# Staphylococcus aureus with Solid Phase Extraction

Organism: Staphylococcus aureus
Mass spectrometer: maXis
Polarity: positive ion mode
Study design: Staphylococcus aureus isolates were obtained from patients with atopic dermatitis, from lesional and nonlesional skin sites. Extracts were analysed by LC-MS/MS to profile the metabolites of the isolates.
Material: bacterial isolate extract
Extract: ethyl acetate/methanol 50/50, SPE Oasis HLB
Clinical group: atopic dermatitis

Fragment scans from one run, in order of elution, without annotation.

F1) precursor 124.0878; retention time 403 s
124.0491 = 15 / 124.0633 = 20 / 124.0888 = 100 / 124.1181 = 4

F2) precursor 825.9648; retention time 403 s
261.9037 = 19 / 263.9009 = 17 / 264.8871 = 20 / 266.8867 = 20 / 337.8997 = 19 / 449.9129 = 24 / 464.9255 = 18 / 525.2611 = 20 / 579.9503 = 21 / 581.8997 = 22 / 693.9246 = 25 / 694.9537 = 23 / 791.4919 = 21 / 825.9744 = 100

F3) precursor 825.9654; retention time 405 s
244.8839 = 12 / 337.8995 = 13 / 355.9134 = 15 / 357.1375 = 13 / 451.9046 = 11 / 451.9470 = 16 / 471.9072 = 12 / 487.9486 = 16 / 511.1769 = 14 / 655.9388 = 12 / 660.9240 = 12 / 693.8071 = 12 / 693.9377 = 15 / 825.9622 = 100

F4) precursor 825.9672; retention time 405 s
172.9633 = 11 / 196.8706 = 19 / 237.9394 = 14 / 239.9289 = 20 / 250.9195 = 13 / 263.9099 = 21 / 265.8542 = 14 / 278.1868 = 12 / 284.1553 = 12 / 376.8998 = 15 / 467.9289 = 14 / 505.2915 = 14 / 823.5359 = 12 / 825.9701 = 100

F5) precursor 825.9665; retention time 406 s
245.8973 = 7 / 263.8993 = 13 / 266.8867 = 19 / 283.2592 = 7 / 339.1906 = 13 / 412.9420 = 8 / 446.2083 = 7 / 447.9192 = 13 / 473.2242 = 10 / 513.1570 = 13 / 565.9877 = 10 / 578.3505 = 11 / 693.9315 = 17 / 825.9745 = 100

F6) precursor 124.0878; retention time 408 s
113.9674 = 16 / 124.0844 = 100

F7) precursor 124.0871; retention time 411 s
123.1217 = 19 / 124.0367 = 15 / 124.0852 = 100 / 124.1375 = 5

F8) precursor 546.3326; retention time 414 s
237.8676 = 11 / 263.0392 = 12 / 292.0939 = 14 / 319.1103 = 22 / 320.1211 = 14 / 375.1689 = 100 / 376.1679 = 24 / 379.1830 = 9 / 431.2413 = 72 / 432.2516 = 17 / 487.3000 = 75 / 488.2446 = 11 / 488.3091 = 16 / 506.2889 = 13

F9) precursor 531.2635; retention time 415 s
240.0585 = 4 / 283.0167 = 5 / 367.1948 = 6 / 375.1847 = 3 / 376.1635 = 4 / 389.8980 = 4 / 431.2195 = 4 / 463.2119 = 4 / 487.2874 = 10 / 489.2610 = 4 / 531.2623 = 100

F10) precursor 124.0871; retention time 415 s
94.0945 = 4 / 124.0888 = 100

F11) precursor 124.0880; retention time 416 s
78.6584 = 3 / 124.0881 = 100

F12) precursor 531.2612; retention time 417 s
117.0756 = 78 / 133.9629 = 71 / 210.0691 = 22 / 319.1144 = 49 / 340.0440 = 60 / 372.2773 = 100 / 379.0889 = 33 / 397.0508 = 60 / 411.9056 = 57 / 431.2165 = 60 / 463.2049 = 49 / 511.1977 = 45 / 515.2091 = 23

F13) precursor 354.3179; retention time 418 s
147.0861 = 39 / 149.0803 = 25 / 162.9836 = 45 / 204.9322 = 42 / 209.1198 = 27 / 230.1417 = 40 / 231.1365 = 27 / 276.2440 = 25 / 295.2143 = 43 / 313.2955 = 37 / 331.2319 = 47 / 331.3068 = 100 / 332.3061 = 43 / 354.3164 = 67

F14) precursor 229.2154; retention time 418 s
98.0013 = 20 / 117.0902 = 8 / 145.1157 = 18 / 164.9182 = 19 / 186.9697 = 18 / 229.2184 = 100

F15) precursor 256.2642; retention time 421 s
126.1562 = 33 / 135.1024 = 67 / 175.9680 = 100 / 193.1268 = 96 / 231.9530 = 71

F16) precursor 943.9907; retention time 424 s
226.9538 = 10 / 302.7392 = 4 / 311.0359 = 4 / 336.9300 = 8 / 357.1909 = 4 / 361.2415 = 11 / 454.2205 = 9 / 515.7714 = 4 / 749.6978 = 4 / 767.4950 = 15 / 828.9384 = 6 / 899.4117 = 5 / 905.0645 = 12 / 943.9901 = 100

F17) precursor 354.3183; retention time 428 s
81.9034 = 15 / 145.0969 = 62 / 165.0935 = 21 / 230.1312 = 25 / 244.0425 = 43 / 281.1005 = 53 / 292.1703 = 34 / 294.9459 = 31 / 296.2407 = 30 / 331.3011 = 100 / 332.3004 = 94 / 347.0698 = 9 / 352.2195 = 40 / 354.3177 = 91

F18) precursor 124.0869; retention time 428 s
99.8374 = 3 / 124.0881 = 100

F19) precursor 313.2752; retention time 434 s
91.0526 = 20 / 117.0711 = 25 / 225.0952 = 17 / 300.0734 = 21 / 313.2720 = 100

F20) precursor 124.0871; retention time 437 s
83.7206 = 9 / 124.0865 = 100

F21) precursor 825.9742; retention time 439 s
266.8803 = 8 / 329.9112 = 8 / 357.9105 = 13 / 423.1703 = 10 / 469.9278 = 7 / 488.9147 = 8 / 490.9211 = 9 / 517.9200 = 15 / 531.9365 = 10 / 583.9231 = 7 / 675.9513 = 11 / 694.9429 = 7 / 782.0057 = 10 / 825.9633 = 100

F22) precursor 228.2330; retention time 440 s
227.0767 = 8 / 227.1749 = 8 / 228.2349 = 100

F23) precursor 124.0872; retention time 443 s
123.0822 = 11 / 124.0880 = 100

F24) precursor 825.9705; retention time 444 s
101.0585 = 12 / 220.9940 = 14 / 245.8911 = 13 / 247.8938 = 17 / 263.9173 = 18 / 410.1263 = 14 / 467.9265 = 13 / 490.0648 = 15 / 597.9672 = 14 / 693.9411 = 16 / 715.3443 = 16 / 768.4689 = 24 / 783.0158 = 12 / 825.9626 = 100

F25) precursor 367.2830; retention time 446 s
90.0409 = 9 / 237.1065 = 9 / 269.1552 = 11 / 365.3674 = 8 / 367.2824 = 100

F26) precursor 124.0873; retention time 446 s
123.0841 = 14 / 124.0362 = 27 / 124.0893 = 100

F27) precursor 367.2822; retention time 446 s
210.1127 = 10 / 277.1467 = 11 / 301.2056 = 7 / 308.2624 = 8 / 365.2090 = 6 / 367.2856 = 100

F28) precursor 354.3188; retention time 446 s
97.1035 = 12 / 216.9093 = 13 / 218.9116 = 10 / 230.1346 = 10 / 302.1191 = 4 / 312.1927 = 10 / 313.2853 = 7 / 331.2362 = 9 / 331.3031 = 100 / 332.3019 = 16 / 339.2918 = 9 / 349.3087 = 13 / 350.3183 = 11 / 354.3187 = 52

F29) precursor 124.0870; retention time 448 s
83.0626 = 16 / 124.0876 = 100

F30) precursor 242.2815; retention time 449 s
207.1745 = 10 / 242.2836 = 100
